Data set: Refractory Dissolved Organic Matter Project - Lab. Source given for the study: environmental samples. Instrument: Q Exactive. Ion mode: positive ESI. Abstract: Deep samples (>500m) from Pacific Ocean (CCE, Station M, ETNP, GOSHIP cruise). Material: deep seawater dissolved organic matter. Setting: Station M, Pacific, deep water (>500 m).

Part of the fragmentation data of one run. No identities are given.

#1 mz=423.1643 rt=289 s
285.113 ... 6
345.136 ... 8
349.139 ... 8
363.155 ... 11
373.137 ... 8
377.172 ... 5
391.152 ... 18
391.194 ... 8
405.165 ... 10
423.171 ... 100

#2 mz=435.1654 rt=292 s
361.141 ... 2
363.194 ... 2
375.153 ... 4
385.145 ... 2
389.172 ... 2
403.149 ... 2
403.188 ... 3
417.115 ... 2
417.163 ... 3
435.172 ... 100

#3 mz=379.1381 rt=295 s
259.096 ... 4
273.113 ... 5
319.129 ... 7
319.166 ... 4
333.139 ... 5
347.122 ... 8
347.162 ... 9
361.127 ... 6
361.175 ... 4
379.135 ... 100

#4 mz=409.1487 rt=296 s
271.097 ... 4
331.120 ... 7
335.126 ... 6
345.141 ... 4
349.147 ... 6
363.153 ... 5
377.137 ... 8
377.176 ... 13
391.191 ... 4
409.144 ... 100

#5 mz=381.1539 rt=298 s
146.013 ... 7
176.141 ... 7
182.836 ... 7
264.125 ... 10
270.080 ... 7
307.129 ... 22
321.147 ... 11
349.141 ... 21
349.178 ... 8
381.158 ... 100

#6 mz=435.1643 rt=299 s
108.885 ... 1
349.090 ... 1
361.143 ... 2
375.159 ... 2
391.137 ... 2
403.154 ... 4
403.196 ... 4
403.239 ... 2
417.164 ... 2
435.171 ... 100

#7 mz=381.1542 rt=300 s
63.091 ... 37
98.119 ... 46
307.128 ... 38
321.146 ... 62
339.188 ... 35
349.088 ... 52
349.142 ... 100
349.177 ... 43
353.140 ... 76
363.198 ... 54

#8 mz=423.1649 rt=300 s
331.125 ... 4
345.136 ... 7
349.139 ... 5
363.115 ... 4
363.158 ... 10
373.139 ... 4
391.153 ... 11
391.191 ... 5
405.161 ... 7
423.169 ... 100

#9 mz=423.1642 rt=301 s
317.139 ... 5
327.121 ... 3
331.124 ... 4
345.139 ... 5
349.140 ... 5
363.160 ... 8
391.151 ... 12
391.191 ... 4
405.158 ... 7
423.167 ... 100

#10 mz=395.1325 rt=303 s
299.128 ... 3
317.101 ... 4
321.147 ... 3
335.129 ... 5
335.161 ... 5
363.160 ... 9
377.127 ... 4
377.169 ... 3
383.997 ... 6
395.130 ... 100

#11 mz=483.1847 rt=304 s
51.984 ... 41
128.963 ... 42
176.940 ... 44
223.887 ... 44
247.104 ... 45
355.120 ... 72
365.140 ... 42
391.149 ... 95
451.167 ... 100
465.157 ... 43

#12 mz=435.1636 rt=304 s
127.125 ... 1
361.176 ... 2
375.110 ... 3
375.156 ... 2
389.121 ... 1
391.136 ... 2
403.148 ... 3
403.190 ... 2
417.160 ... 2
435.169 ... 100

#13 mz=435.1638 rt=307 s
154.003 ... 1
234.210 ... 1
357.141 ... 2
375.154 ... 3
389.168 ... 2
403.097 ... 1
403.147 ... 3
403.189 ... 2
417.162 ... 2
435.169 ... 100

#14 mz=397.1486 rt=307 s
142.840 ... 48
199.163 ... 76
226.092 ... 44
285.074 ... 43
337.118 ... 91
337.178 ... 47
351.163 ... 53
365.140 ... 49
383.998 ... 100
385.002 ... 54

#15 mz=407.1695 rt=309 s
154.959 ... 30
201.021 ... 32
315.099 ... 31
347.124 ... 76
347.162 ... 71
361.128 ... 36
363.144 ... 78
375.157 ... 100
375.195 ... 67
389.164 ... 30

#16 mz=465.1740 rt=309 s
76.876 ... 42
284.205 ... 42
391.141 ... 69
403.175 ... 71
405.169 ... 66
421.148 ... 85
421.188 ... 72
433.112 ... 48
433.160 ... 84
447.130 ... 100

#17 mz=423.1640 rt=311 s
71.090 ... 1
160.180 ... 1
361.162 ... 1
363.156 ... 3
379.137 ... 2
391.149 ... 3
391.189 ... 2
405.161 ... 3
405.205 ... 2
423.169 ... 100

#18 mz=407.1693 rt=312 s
347.120 ... 3
347.159 ... 3
361.129 ... 1
363.139 ... 4
375.110 ... 2
375.154 ... 6
389.120 ... 2
389.166 ... 3
389.212 ... 1
407.175 ... 100

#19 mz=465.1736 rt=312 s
130.155 ... 28
391.189 ... 39
403.172 ... 59
405.113 ... 30
405.163 ... 51
421.147 ... 84
433.109 ... 58
433.157 ... 68
433.200 ... 49
447.171 ... 100

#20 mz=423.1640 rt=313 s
224.062 ... 2
349.142 ... 1
361.124 ... 1
363.157 ... 2
379.136 ... 2
391.099 ... 2
391.151 ... 3
399.165 ... 1
405.155 ... 2
423.168 ... 100

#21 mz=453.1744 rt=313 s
297.109 ... 53
315.122 ... 50
361.136 ... 71
375.146 ... 58
379.149 ... 69
393.116 ... 51
393.159 ... 64
403.148 ... 64
421.157 ... 100
435.171 ... 73

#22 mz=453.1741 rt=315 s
255.102 ... 47
311.126 ... 46
329.141 ... 47
347.149 ... 53
349.129 ... 49
361.133 ... 65
379.152 ... 58
393.167 ... 77
421.158 ... 100
435.170 ... 64

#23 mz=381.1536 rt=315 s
177.091 ... 2
227.108 ... 2
243.102 ... 2
243.138 ... 2
321.148 ... 6
349.091 ... 2
349.142 ... 5
349.180 ... 3
353.143 ... 3
381.149 ... 100

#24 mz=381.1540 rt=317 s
243.101 ... 49
279.101 ... 35
307.132 ... 65
321.110 ... 59
321.146 ... 100
321.183 ... 36
337.125 ... 56
349.140 ... 99
349.181 ... 58
353.142 ... 53

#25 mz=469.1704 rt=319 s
51.933 ... 5
102.037 ... 6
115.016 ... 6
119.925 ... 6
133.003 ... 5
203.159 ... 5
383.201 ... 5
392.153 ... 5
423.158 ... 5
469.170 ... 100

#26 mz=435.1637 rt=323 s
343.126 ... 1
361.141 ... 1
375.157 ... 2
391.136 ... 2
391.176 ... 1
403.148 ... 4
403.191 ... 2
417.157 ... 2
432.002 ... 1
435.166 ... 100

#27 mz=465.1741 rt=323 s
373.136 ... 61
387.158 ... 59
403.172 ... 64
405.116 ... 49
405.159 ... 38
419.131 ... 37
419.181 ... 52
433.110 ... 100
433.157 ... 100
447.164 ... 69

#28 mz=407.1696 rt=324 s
158.067 ... 1
302.072 ... 1
347.159 ... 3
363.138 ... 4
375.107 ... 3
375.157 ... 5
375.196 ... 2
389.120 ... 2
389.165 ... 2
407.174 ... 100

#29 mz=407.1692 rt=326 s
255.101 ... 1
347.119 ... 2
347.160 ... 4
363.141 ... 3
375.111 ... 2
375.157 ... 6
375.196 ... 3
389.122 ... 3
389.167 ... 3
407.174 ... 100

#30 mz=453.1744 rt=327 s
112.111 ... 100
333.152 ... 53
349.126 ... 33
379.154 ... 32
393.170 ... 84
407.144 ... 57
409.147 ... 53
421.111 ... 92
421.156 ... 66
435.167 ... 98

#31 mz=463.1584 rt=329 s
373.165 ... 1
401.161 ... 1
403.148 ... 1
403.189 ... 1
419.170 ... 1
431.133 ... 2
431.183 ... 2
445.144 ... 2
445.196 ... 1
463.153 ... 100

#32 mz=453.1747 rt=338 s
96.052 ... 2
361.144 ... 1
379.158 ... 2
391.174 ... 3
409.148 ... 2
421.115 ... 2
421.157 ... 3
425.145 ... 2
435.166 ... 3
453.180 ... 100

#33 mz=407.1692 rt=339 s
201.090 ... 1
345.131 ... 1
347.163 ... 4
363.141 ... 4
375.108 ... 3
375.158 ... 3
375.194 ... 1
389.120 ... 2
389.164 ... 2
407.173 ... 100

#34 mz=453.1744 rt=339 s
63.038 ... 1
169.086 ... 1
254.185 ... 1
328.160 ... 2
391.174 ... 2
393.172 ... 3
409.148 ... 2
421.161 ... 3
435.172 ... 3
453.180 ... 100

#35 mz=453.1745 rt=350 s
109.977 ... 1
333.137 ... 1
361.141 ... 1
391.172 ... 2
393.169 ... 3
409.146 ... 2
411.318 ... 1
421.110 ... 2
421.154 ... 4
453.178 ... 100

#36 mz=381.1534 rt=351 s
243.100 ... 6
261.110 ... 5
275.126 ... 5
303.123 ... 9
307.132 ... 5
321.144 ... 9
349.133 ... 6
353.140 ... 6
363.150 ... 5
381.150 ... 100

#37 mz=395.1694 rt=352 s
257.117 ... 5
275.126 ... 5
299.128 ... 5
335.127 ... 7
335.163 ... 7
351.142 ... 6
363.157 ... 7
383.999 ... 22
385.002 ... 9
395.171 ... 100

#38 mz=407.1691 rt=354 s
319.117 ... 1
329.139 ... 2
333.142 ... 1
347.119 ... 2
347.161 ... 2
363.143 ... 2
375.108 ... 2
375.157 ... 4
389.162 ... 2
407.171 ... 100

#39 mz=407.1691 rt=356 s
287.130 ... 2
315.128 ... 2
333.138 ... 2
345.168 ... 2
347.122 ... 2
347.164 ... 3
363.144 ... 2
375.151 ... 5
389.167 ... 2
407.171 ... 100

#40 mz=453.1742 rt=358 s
187.074 ... 2
255.100 ... 2
283.165 ... 1
391.172 ... 2
393.170 ... 2
407.226 ... 1
421.111 ... 2
421.151 ... 2
435.175 ... 3
453.178 ... 100

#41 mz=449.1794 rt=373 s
373.163 ... 1
389.124 ... 1
389.163 ... 1
405.149 ... 1
405.189 ... 2
417.115 ... 1
417.157 ... 2
431.168 ... 2
432.000 ... 1
449.184 ... 100

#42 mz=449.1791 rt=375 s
357.133 ... 1
371.148 ... 2
375.147 ... 1
387.178 ... 1
389.161 ... 3
405.142 ... 2
405.192 ... 2
417.157 ... 3
431.171 ... 2
449.183 ... 100

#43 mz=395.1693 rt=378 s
257.117 ... 15
275.126 ... 14
285.111 ... 14
289.142 ... 13
303.122 ... 17
317.138 ... 24
335.153 ... 16
345.133 ... 12
363.143 ... 19
395.172 ... 100

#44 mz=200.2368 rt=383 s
116.143 ... 1
177.069 ... 2
195.081 ... 1
200.237 ... 100

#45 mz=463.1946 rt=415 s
349.089 ... 36
387.179 ... 46
401.196 ... 43
403.136 ... 36
403.183 ... 46
419.160 ... 93
419.208 ... 66
431.129 ... 45
431.171 ... 100
456.001 ... 51

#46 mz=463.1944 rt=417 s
190.153 ... 24
325.144 ... 35
375.178 ... 36
401.195 ... 53
403.177 ... 48
419.162 ... 98
430.192 ... 37
431.173 ... 100
445.184 ... 82
456.003 ... 71

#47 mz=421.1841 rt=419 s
283.133 ... 5
301.145 ... 4
329.139 ... 7
343.155 ... 7
347.152 ... 5
361.128 ... 4
361.168 ... 7
389.158 ... 8
403.174 ... 5
421.189 ... 100

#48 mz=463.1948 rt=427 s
287.125 ... 1
353.038 ... 1
389.160 ... 1
403.173 ... 1
419.167 ... 1
419.206 ... 1
431.172 ... 2
445.187 ... 1
456.001 ... 1
463.200 ... 100

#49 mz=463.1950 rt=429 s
325.144 ... 1
325.181 ... 1
419.165 ... 1
419.206 ... 2
431.174 ... 2
445.189 ... 1
456.003 ... 1
463.200 ... 100

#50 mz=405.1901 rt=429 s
285.147 ... 12
313.143 ... 14
327.158 ... 16
345.133 ... 10
345.169 ... 18
355.153 ... 11
373.126 ... 10
373.163 ... 13
387.180 ... 14
405.194 ... 100

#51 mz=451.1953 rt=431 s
295.132 ... 57
313.145 ... 76
331.151 ... 71
341.141 ... 83
359.150 ... 65
373.166 ... 73
391.185 ... 80
405.199 ... 57
419.171 ... 100
433.194 ... 68

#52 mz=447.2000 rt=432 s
309.150 ... 64
337.142 ... 55
341.177 ... 55
355.156 ... 66
369.171 ... 92
373.166 ... 54
387.182 ... 94
415.128 ... 59
415.179 ... 100
429.190 ... 52

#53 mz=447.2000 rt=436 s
309.150 ... 69
327.160 ... 66
337.145 ... 59
341.177 ... 64
351.158 ... 57
355.156 ... 58
369.172 ... 78
387.179 ... 100
415.177 ... 81
429.188 ... 64

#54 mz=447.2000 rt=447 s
309.148 ... 63
327.159 ... 85
337.144 ... 66
341.138 ... 61
341.175 ... 79
355.154 ... 84
369.170 ... 100
387.180 ... 94
415.176 ... 100
429.187 ... 60

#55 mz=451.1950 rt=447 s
299.127 ... 3
313.142 ... 4
331.154 ... 3
341.137 ... 4
345.131 ... 3
359.148 ... 4
373.162 ... 4
391.179 ... 4
419.167 ... 5
451.199 ... 100

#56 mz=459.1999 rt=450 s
51.018 ... 4
51.022 ... 6
339.161 ... 3
353.176 ... 3
381.170 ... 3
381.210 ... 3
399.181 ... 4
427.177 ... 4
441.236 ... 3
459.205 ... 100

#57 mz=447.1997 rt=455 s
309.147 ... 4
327.159 ... 4
337.143 ... 4
341.174 ... 4
355.154 ... 6
369.169 ... 6
369.207 ... 4
387.182 ... 6
415.175 ... 5
447.206 ... 100

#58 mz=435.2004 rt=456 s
315.159 ... 65
325.144 ... 76
329.175 ... 59
339.159 ... 58
343.154 ... 86
357.170 ... 100
375.141 ... 59
375.182 ... 97
385.166 ... 58
403.176 ... 81

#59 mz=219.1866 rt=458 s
219.081 ... 4
219.101 ... 1
219.119 ... 3
219.138 ... 1
219.148 ... 1
219.160 ... 1
219.187 ... 100

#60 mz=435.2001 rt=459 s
297.149 ... 64
315.159 ... 63
325.143 ... 78
339.159 ... 60
343.155 ... 94
357.170 ... 99
375.181 ... 87
385.164 ... 58
403.174 ... 100
417.190 ... 62

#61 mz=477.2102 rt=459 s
53.019 ... 78
53.023 ... 100
325.142 ... 49
339.158 ... 56
357.170 ... 46
367.153 ... 60
385.166 ... 49
399.178 ... 44
445.190 ... 84
459.199 ... 54

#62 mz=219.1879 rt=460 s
219.081 ... 4
219.101 ... 1
219.120 ... 3
219.138 ... 2
219.147 ... 1
219.160 ... 1
219.187 ... 100

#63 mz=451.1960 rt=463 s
299.127 ... 4
313.142 ... 4
331.127 ... 10
341.137 ... 5
359.147 ... 5
373.165 ... 4
377.092 ... 3
395.099 ... 5
419.166 ... 7
451.198 ... 100

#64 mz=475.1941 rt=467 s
195.137 ... 3
351.158 ... 2
369.171 ... 2
397.205 ... 2
415.215 ... 2
431.201 ... 2
443.164 ... 3
457.187 ... 2
457.225 ... 2
475.190 ... 100

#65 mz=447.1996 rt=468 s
323.165 ... 3
327.160 ... 5
337.144 ... 4
341.176 ... 4
355.155 ... 5
369.171 ... 6
373.167 ... 3
387.179 ... 5
415.175 ... 7
447.204 ... 100

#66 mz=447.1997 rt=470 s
309.149 ... 4
327.160 ... 5
337.143 ... 4
341.137 ... 4
341.172 ... 3
355.155 ... 5
369.171 ... 6
387.181 ... 5
415.174 ... 6
447.204 ... 100

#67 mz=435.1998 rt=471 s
297.147 ... 8
315.158 ... 7
325.142 ... 7
343.153 ... 9
357.169 ... 10
361.164 ... 6
375.181 ... 8
403.174 ... 7
417.189 ... 5
435.205 ... 100

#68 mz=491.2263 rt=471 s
339.160 ... 5
353.175 ... 5
399.183 ... 4
417.194 ... 5
431.212 ... 5
459.151 ... 6
459.210 ... 6
473.219 ... 6
479.997 ... 5
491.230 ... 100

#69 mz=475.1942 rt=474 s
323.128 ... 2
337.180 ... 2
369.205 ... 2
397.165 ... 2
415.171 ... 2
431.202 ... 3
443.161 ... 3
443.218 ... 2
457.226 ... 3
475.189 ... 100

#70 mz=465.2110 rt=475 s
285.110 ... 47
313.143 ... 55
327.159 ... 59
341.138 ... 61
355.154 ... 80
373.162 ... 57
387.180 ... 63
405.199 ... 67
433.189 ... 100
447.193 ... 49

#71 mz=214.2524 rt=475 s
213.069 ... 53
214.075 ... 44
214.125 ... 2
214.155 ... 1
214.252 ... 100

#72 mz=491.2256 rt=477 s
339.159 ... 5
353.174 ... 5
381.169 ... 6
399.183 ... 5
413.197 ... 7
431.214 ... 6
459.162 ... 8
459.212 ... 8
473.218 ... 5
491.228 ... 100

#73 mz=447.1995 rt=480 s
309.148 ... 4
327.158 ... 3
337.142 ... 4
355.153 ... 6
369.169 ... 5
387.180 ... 5
403.212 ... 3
415.173 ... 6
429.183 ... 3
447.202 ... 100

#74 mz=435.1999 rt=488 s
283.132 ... 6
297.148 ... 6
315.159 ... 6
325.143 ... 7
343.154 ... 7
357.170 ... 7
361.167 ... 5
375.182 ... 8
403.175 ... 9
435.204 ... 100

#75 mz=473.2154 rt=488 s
353.176 ... 4
363.161 ... 2
381.171 ... 3
395.184 ... 4
413.199 ... 3
429.230 ... 3
441.189 ... 5
455.207 ... 2
455.254 ... 3
473.222 ... 100

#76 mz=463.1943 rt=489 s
311.126 ... 2
325.140 ... 2
329.173 ... 2
353.174 ... 2
371.149 ... 2
371.185 ... 2
385.204 ... 2
403.174 ... 3
431.163 ... 3
463.190 ... 100

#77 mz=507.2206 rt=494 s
177.091 ... 1
355.154 ... 2
369.172 ... 2
431.207 ... 1
447.201 ... 2
463.231 ... 1
475.193 ... 36
489.232 ... 2
503.997 ... 2
507.224 ... 100

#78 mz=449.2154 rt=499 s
283.132 ... 12
297.148 ... 12
333.130 ... 21
339.158 ... 13
357.169 ... 13
371.184 ... 14
373.199 ... 11
389.153 ... 14
389.198 ... 17
417.188 ... 100

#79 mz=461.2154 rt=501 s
323.163 ... 60
341.137 ... 49
341.175 ... 58
351.158 ... 68
369.170 ... 68
383.185 ... 77
401.160 ... 47
401.200 ... 67
429.190 ... 100
443.200 ... 51

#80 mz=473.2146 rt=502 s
353.176 ... 2
367.194 ... 2
395.184 ... 3
395.226 ... 2
413.195 ... 2
429.230 ... 2
441.187 ... 3
455.195 ... 3
455.254 ... 2
473.219 ... 100

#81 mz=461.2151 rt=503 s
323.163 ... 56
337.142 ... 45
341.174 ... 67
351.158 ... 66
355.189 ... 50
369.170 ... 79
383.185 ... 74
387.181 ... 51
401.197 ... 73
429.189 ... 100

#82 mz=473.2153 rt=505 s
321.150 ... 2
353.175 ... 2
381.167 ... 3
399.179 ... 2
413.196 ... 3
429.226 ... 3
441.186 ... 5
455.196 ... 2
455.244 ... 2
473.219 ... 100

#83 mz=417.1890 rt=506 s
297.147 ... 4
311.164 ... 5
325.143 ... 5
325.180 ... 4
339.159 ... 6
339.195 ... 4
357.169 ... 7
357.206 ... 4
385.163 ... 7
417.187 ... 100

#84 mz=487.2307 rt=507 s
335.161 ... 68
349.181 ... 55
367.191 ... 71
377.176 ... 66
409.202 ... 100
427.215 ... 70
443.250 ... 64
455.208 ... 94
469.216 ... 64
479.997 ... 70

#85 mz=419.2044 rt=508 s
267.137 ... 3
299.163 ... 4
309.148 ... 3
327.158 ... 5
341.174 ... 4
345.171 ... 3
359.188 ... 5
369.170 ... 3
387.181 ... 5
419.207 ... 100

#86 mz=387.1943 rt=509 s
83.049 ... 3
175.015 ... 17
231.078 ... 9
275.068 ... 12
331.130 ... 100
332.133 ... 11

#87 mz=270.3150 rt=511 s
269.097 ... 1
270.046 ... 14
270.102 ... 2
270.139 ... 1
270.262 ... 1
270.279 ... 2
270.291 ... 2
270.315 ... 100

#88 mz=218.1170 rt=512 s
190.121 ... 2
203.084 ... 3
218.118 ... 100

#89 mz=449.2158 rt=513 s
269.152 ... 67
297.150 ... 61
311.165 ... 83
329.177 ... 64
339.161 ... 85
357.172 ... 100
371.187 ... 69
389.202 ... 73
399.176 ... 57
417.194 ... 88

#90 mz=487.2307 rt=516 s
353.174 ... 81
367.191 ... 86
377.174 ... 75
391.189 ... 73
395.183 ... 87
409.199 ... 77
427.212 ... 85
455.211 ... 100
469.222 ... 78
479.998 ... 89

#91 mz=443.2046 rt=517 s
323.165 ... 5
351.160 ... 4
365.177 ... 4
365.204 ... 4
383.184 ... 5
383.225 ... 4
411.180 ... 5
425.236 ... 3
431.999 ... 6
443.206 ... 100

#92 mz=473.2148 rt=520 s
353.178 ... 2
381.169 ... 2
381.206 ... 2
413.195 ... 3
423.219 ... 2
429.226 ... 3
441.187 ... 3
455.249 ... 2
455.995 ... 2
473.215 ... 100

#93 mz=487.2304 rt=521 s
363.158 ... 47
367.191 ... 60
381.204 ... 55
395.184 ... 56
409.197 ... 74
427.212 ... 89
443.246 ... 78
455.205 ... 100
469.213 ... 61
480.000 ... 72

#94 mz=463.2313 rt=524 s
311.164 ... 6
325.180 ... 7
339.159 ... 5
353.175 ... 8
371.187 ... 7
385.202 ... 6
403.176 ... 6
413.196 ... 5
431.209 ... 11
463.234 ... 100

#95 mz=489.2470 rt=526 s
351.160 ... 5
379.191 ... 7
397.203 ... 6
429.183 ... 6
429.231 ... 5
457.185 ... 6
457.231 ... 7
471.235 ... 6
479.998 ... 8
489.253 ... 100

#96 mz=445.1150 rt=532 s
430.090 ... 1
431.996 ... 1
445.115 ... 100

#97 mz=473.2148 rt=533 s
363.198 ... 2
381.169 ... 2
395.224 ... 2
413.194 ... 2
413.235 ... 2
429.226 ... 2
441.184 ... 3
455.206 ... 2
455.244 ... 2
473.212 ... 100

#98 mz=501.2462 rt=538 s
161.096 ... 50
231.137 ... 51
349.179 ... 60
381.207 ... 66
405.206 ... 50
409.199 ... 62
457.259 ... 84
469.224 ... 99
480.000 ... 58
483.235 ... 100

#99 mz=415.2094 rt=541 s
309.186 ... 3
323.165 ... 4
337.182 ... 5
341.177 ... 4
355.156 ... 3
355.193 ... 8
355.228 ... 3
383.187 ... 7
397.240 ... 4
415.211 ... 100

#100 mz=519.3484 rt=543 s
159.080 ... 1
367.191 ... 1
409.199 ... 1
459.219 ... 1
475.257 ... 1
487.228 ... 2
501.250 ... 1
501.284 ... 1
504.001 ... 2
519.353 ... 100

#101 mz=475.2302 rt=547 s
355.190 ... 2
365.175 ... 3
383.184 ... 2
397.200 ... 3
401.197 ... 2
415.212 ... 2
443.202 ... 4
455.997 ... 3
457.257 ... 2
475.234 ... 100

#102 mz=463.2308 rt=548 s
311.166 ... 2
343.194 ... 2
353.176 ... 2
367.191 ... 2
371.189 ... 2
427.213 ... 3
431.205 ... 5
445.225 ... 2
456.003 ... 3
463.237 ... 100

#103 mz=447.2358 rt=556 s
133.100 ... 1
295.166 ... 2
337.179 ... 2
355.190 ... 3
369.206 ... 2
373.202 ... 1
387.217 ... 2
415.214 ... 2
431.999 ... 2
447.240 ... 100

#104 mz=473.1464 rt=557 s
363.195 ... 1
381.207 ... 1
413.233 ... 1
429.221 ... 1
441.228 ... 1
455.244 ... 1
455.996 ... 1
457.004 ... 1
458.126 ... 1
473.148 ... 100

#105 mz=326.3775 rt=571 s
325.095 ... 1
326.012 ... 3
326.107 ... 17
326.180 ... 2
326.216 ... 1
326.285 ... 1
326.303 ... 1
326.377 ... 100

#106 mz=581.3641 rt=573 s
549.245 ... 1
581.364 ... 100

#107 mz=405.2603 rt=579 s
185.132 ... 5
267.174 ... 6
313.180 ... 8
327.197 ... 6
345.185 ... 7
345.209 ... 6
355.192 ... 6
369.207 ... 5
373.204 ... 8
405.262 ... 100

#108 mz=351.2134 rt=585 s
277.120 ... 1
277.159 ... 1
291.137 ... 1
291.173 ... 2
319.129 ... 1
319.169 ... 1
319.227 ... 1
323.165 ... 1
323.200 ... 1
351.215 ... 100

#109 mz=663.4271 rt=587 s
103.043 ... 1
162.015 ... 2
272.305 ... 1
278.176 ... 3
290.065 ... 1
298.945 ... 1
308.807 ... 1
474.954 ... 1
505.102 ... 1
663.426 ... 100

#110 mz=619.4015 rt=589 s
64.950 ... 1
249.026 ... 1
378.129 ... 1
432.911 ... 1
502.003 ... 1
504.702 ... 1
547.027 ... 1
581.296 ... 1
583.283 ... 2
619.405 ... 100

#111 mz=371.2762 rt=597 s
293.192 ... 1
297.149 ... 1
297.185 ... 1
311.165 ... 1
311.201 ... 3
339.197 ... 2
353.214 ... 1
360.001 ... 1
361.007 ... 1
371.279 ... 100

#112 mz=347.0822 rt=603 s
197.130 ... 2
269.153 ... 2
279.993 ... 2
287.199 ... 2
297.184 ... 2
315.196 ... 5
326.000 ... 2
329.176 ... 2
331.990 ... 2
347.080 ... 100

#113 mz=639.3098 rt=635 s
338.027 ... 11
339.027 ... 11
393.086 ... 11
394.088 ... 23
395.090 ... 14
471.124 ... 9
526.181 ... 20
527.185 ... 54
582.244 ... 20
583.247 ... 100

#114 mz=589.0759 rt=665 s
103.054 ... 5
131.048 ... 100
150.103 ... 6
276.903 ... 12
290.920 ... 4
344.076 ... 6
346.072 ... 6
427.007 ... 20
452.987 ... 3
529.060 ... 5

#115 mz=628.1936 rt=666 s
70.880 ... 92
85.059 ... 86
88.116 ... 100
155.895 ... 86
156.005 ... 97
157.811 ... 80
263.184 ... 88
364.837 ... 84
514.264 ... 94
611.760 ... 95

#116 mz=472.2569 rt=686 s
336.325 ... 6
368.351 ... 10
376.317 ... 63
390.333 ... 100
392.339 ... 4

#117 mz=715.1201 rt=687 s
261.124 ... 6
262.132 ... 8
263.138 ... 2
294.124 ... 2
335.163 ... 2
447.984 ... 1
494.975 ... 1
552.044 ... 11
553.062 ... 2
715.120 ... 100

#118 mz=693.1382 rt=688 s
103.054 ... 4
121.065 ... 4
131.049 ... 100
378.951 ... 9
427.012 ... 4
500.993 ... 5
531.068 ... 8
557.053 ... 4
563.045 ... 6
619.108 ... 5
